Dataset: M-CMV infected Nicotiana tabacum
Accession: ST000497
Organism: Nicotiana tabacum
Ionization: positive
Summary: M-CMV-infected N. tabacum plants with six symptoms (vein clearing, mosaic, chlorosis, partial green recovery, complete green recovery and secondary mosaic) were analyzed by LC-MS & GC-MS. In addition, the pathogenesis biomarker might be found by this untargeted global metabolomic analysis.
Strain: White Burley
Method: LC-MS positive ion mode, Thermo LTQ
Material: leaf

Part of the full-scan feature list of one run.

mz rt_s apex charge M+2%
154.8 1 3.4e5 - -
136.9 1 2.1e5 - -
165.0 1 6.8e4 - -
234.1 32 1.5e5 - -
588.9 32 6.8e4 - -
380.0 33 5.8e4 - -
138.7 33 5.2e6 1 2
166.8 33 4.0e6 1 -
122.9 33 3.8e6 1 16
150.9 33 1.5e6 - -
120.9 33 1.2e6 - -
146.2 33 1.2e6 1 -
136.9 33 9.4e5 - -
152.9 33 8.7e5 1 4
148.8 33 6.3e5 - -
218.9 33 6.2e5 1 -
184.6 33 5.3e5 - -
105.0 33 5.0e5 - -
194.7 33 4.5e5 1 -
152.1 33 4.2e5 - -
164.9 33 3.4e5 - -
156.7 33 2.9e5 - -
220.9 33 2.1e5 - -
119.0 33 2.0e5 - -
248.8 33 1.8e5 - -
278.8 33 1.5e5 - -
156.1 33 1.4e5 - -
134.3 33 1.2e5 - -
262.8 33 1.2e5 - -
459.0 33 1.1e5 1 -
474.9 33 1.0e5 1 -
106.0 33 8.2e4 - -
364.3 33 8.1e4 - -
246.9 33 8.1e4 - -
176.9 33 6.5e4 - -
234.7 34 8.1e5 1 16
180.7 34 5.9e5 - -
250.6 34 4.0e5 1 16
134.9 34 2.0e5 - -
133.0 34 1.2e5 - -
89.1 34 1.1e5 - -
142.9 34 9.6e4 - -
107.0 34 8.9e4 - -
216.9 34 7.4e4 - -
248.2 34 7.2e4 - -
363.2 34 6.7e4 - -
183.9 34 1.2e5 - -
178.9 34 9.4e4 - -
232.8 35 2.0e5 - -
180.2 35 1.7e5 - -
264.7 35 7.8e4 - -
221.9 35 5.7e4 - -
250.0 35 1.1e5 - -
186.9 37 7.3e4 - -
321.0 37 1.2e5 1 -
550.9 37 7.9e4 - -
337.0 38 1.4e5 - -
420.7 38 1.3e5 - -
404.8 38 8.2e4 - -
488.8 38 7.2e4 1 -
290.8 38 8.1e5 1 -
206.9 38 7.3e5 1 22
542.7 38 3.6e5 1 -
374.8 38 3.6e5 1 -
458.8 38 2.8e5 - -
292.9 38 2.4e5 1 11
544.8 38 1.9e5 - -
626.7 38 1.3e5 1 -
460.9 38 1.1e5 1 18
628.7 38 7.8e4 1 -
84.9 38 5.9e4 - -
168.8 38 5.8e5 - -
364.8 38 1.3e5 - -
376.9 38 1.1e5 - -
366.9 38 9.8e4 - -
448.9 38 8.5e4 - -
618.6 38 7.8e4 1 -
450.9 38 7.7e4 - -
616.7 38 6.0e4 - -
112.9 39 2.2e5 - -
280.9 39 1.9e5 - -
196.9 39 1.6e5 - -
283.0 39 1.5e5 - -
114.9 39 1.1e5 - -
112.0 39 1.0e5 - -
524.7 39 8.4e4 - -
198.9 39 7.4e4 - -
171.0 39 4.7e5 1 12
185.1 39 2.1e5 - -
175.1 39 1.3e5 - -
325.3 39 6.3e4 1 -
189.2 39 6.1e4 - -
133.0 40 4.3e5 - -
134.0 40 4.0e5 - -
225.2 40 2.6e5 - -
226.1 40 1.0e5 - -
104.0 40 2.5e6 1 -
147.1 40 8.1e5 - -
120.1 41 6.2e5 1 3
307.1 41 1.1e5 1 -
148.1 41 2.6e6 1 1
205.1 41 9.8e5 1 -
170.0 41 6.0e5 - -
339.2 41 2.3e5 1 7
202.0 41 2.2e5 1 -
357.2 41 1.9e5 1 10
188.0 41 1.4e5 1 -
187.2 41 1.3e5 - -
356.2 41 1.1e5 - -
334.9 41 1.0e5 1 -
152.1 41 8.4e4 - -
201.3 41 8.0e4 - -
338.3 41 6.4e4 - -
84.0 41 1.0e5 - -
89.0 41 6.0e4 - -
176.1 42 2.0e5 - -
204.2 42 1.9e5 - -
265.1 42 1.1e5 1 -
198.0 42 3.9e5 1 -
169.1 42 3.5e5 - -
166.1 42 6.2e4 - -
114.1 42 5.7e4 - -
309.2 43 1.2e5 1 8
118.0 43 4.3e5 1 -
137.0 43 1.6e5 - -
242.1 43 1.6e5 1 -
154.1 43 9.2e4 - -
179.3 43 5.9e4 - -
138.1 44 3.6e5 1 3
191.1 44 1.5e5 - -
160.1 44 1.2e5 - -
93.0 44 8.6e4 - -
374.3 44 1.9e5 1 7
373.3 44 5.7e4 - -
116.0 45 6.9e5 1 -
231.0 45 1.3e5 1 -
434.1 45 3.4e5 1 4
86.0 45 2.1e5 1 -
193.1 45 1.8e5 1 -
416.9 45 6.3e4 1 5
272.1 46 2.5e5 1 -
226.1 46 4.3e5 1 5
98.0 46 2.2e5 1 -
286.1 47 6.2e5 1 3
118.1 47 1.9e5 - -
131.1 48 3.1e5 - -
274.2 48 5.9e4 1 -
210.1 48 1.7e6 1 2
242.0 48 9.7e4 1 -
184.1 48 6.3e4 - -
175.2 49 3.1e5 1 -
174.2 49 1.2e5 - -
360.1 50 9.9e5 1 4
255.1 50 8.0e5 1 2
335.2 50 1.7e5 1 3
144.1 50 1.3e5 - -
179.2 50 5.9e4 - -
150.1 51 1.0e5 - -
102.0 51 7.6e5 1 -
84.0 51 5.1e5 1 -
272.1 52 1.0e5 - -
330.2 52 1.4e5 1 5
172.1 52 1.2e5 1 -
267.2 53 5.6e4 1 -
152.0 53 1.1e6 1 -
135.0 53 1.7e5 - -
322.0 53 1.3e5 1 6
161.1 53 1.2e5 - -
340.2 54 6.6e4 - -
136.0 54 3.1e6 1 -
330.2 55 9.2e4 - -
163.1 56 1.3e5 - -
146.1 57 3.9e5 1 -
244.1 57 2.4e5 1 -
118.0 57 1.2e6 1 -
279.1 57 1.8e5 1 -
130.1 58 1.2e5 - -
300.2 58 6.8e4 1 -
256.1 60 2.7e5 1 4
242.1 60 9.1e4 1 -
132.1 62 2.3e5 - -
192.2 62 6.6e4 1 17
168.1 63 2.6e5 - -
87.0 63 7.4e4 - -
149.1 64 1.5e6 1 -
170.0 65 3.8e6 1 1
338.8 65 2.3e5 1 3
240.2 66 4.0e5 1 -
102.1 66 2.4e5 - -
142.1 66 9.1e4 - -
153.0 67 1.5e7 1 5
150.1 67 2.2e5 1 -
124.0 68 5.7e4 1 -
240.2 69 2.4e5 1 3
179.1 69 1.8e5 - -
356.0 69 8.8e4 1 -
163.1 70 7.1e7 1 1
325.8 70 1.9e5 1 -
361.0 70 1.0e5 1 -
323.6 70 7.7e4 - -
